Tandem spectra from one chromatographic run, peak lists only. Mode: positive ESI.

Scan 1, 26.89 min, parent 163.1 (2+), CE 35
84.9:6 88.9:13 96.9:8 100.9:5 107.0:48 114.9:9 116.8:65 126.9:12 134.8:29 145.0:100

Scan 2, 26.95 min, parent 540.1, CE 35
308.1:10 336.1:31 393.1:4 411.1:100 465.2:14 522.2:8

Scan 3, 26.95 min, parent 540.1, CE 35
308.1:8 309.0:6 310.1:7 336.1:12 337.1:18 338.2:28 395.2:4 411.1:30 412.1:76 413.1:100 466.2:12 467.2:14 523.2:7 524.2:10

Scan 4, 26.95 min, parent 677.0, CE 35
336.4:11 355.1:10 358.4:54 371.6:15 441.0:68 480.4:11 487.8:73 495.2:33 497.5:100 503.5:14 504.5:31 511.7:45 515.2:28 522.3:11 548.3:26 577.9:81 579.0:21 585.6:90 602.4:22 658.5:23 659.4:67 660.3:35

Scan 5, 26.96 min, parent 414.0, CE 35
294.0:4 301.1:4 324.0:100 395.3:5 396.0:17

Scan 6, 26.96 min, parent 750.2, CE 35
281.0:25 309.0:22 570.2:52 588.1:10 594.2:66 598.3:16 654.3:89 704.9:100 721.8:45 732.4:64 733.3:16

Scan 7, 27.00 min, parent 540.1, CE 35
233.1:4 308.0:11 336.1:37 411.1:100 465.2:17 522.2:8

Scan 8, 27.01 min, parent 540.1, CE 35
233.1:4 308.1:10 309.1:6 310.2:4 336.1:15 337.1:25 338.1:22 411.1:36 412.2:100 413.2:75 466.2:16 467.1:11 523.2:12 524.2:7

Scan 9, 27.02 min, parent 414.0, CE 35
294.1:8 301.2:6 324.1:100 395.3:6 396.1:13

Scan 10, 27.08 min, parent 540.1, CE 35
233.1:4 308.1:12 336.1:35 411.1:100 465.2:13 522.2:8

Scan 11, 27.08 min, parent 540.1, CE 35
233.1:5 308.1:8 309.1:8 310.1:6 336.2:16 337.1:21 338.1:31 394.2:4 395.2:4 411.1:39 412.2:100 413.1:98 465.4:4 466.2:13 467.1:14 523.2:9 524.2:11

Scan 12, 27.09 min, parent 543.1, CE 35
310.1:6 337.1:4 338.1:25 339.1:6 411.1:6 412.3:17 413.1:100 414.1:20 467.1:15 524.2:9

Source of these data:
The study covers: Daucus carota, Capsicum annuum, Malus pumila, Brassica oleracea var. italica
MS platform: LTQ-FT (Thermo Fisher Scientific)
This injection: isolate: KDRI2022_SE62_KP001; organism: Malus pumila; tissue: fruit
Title: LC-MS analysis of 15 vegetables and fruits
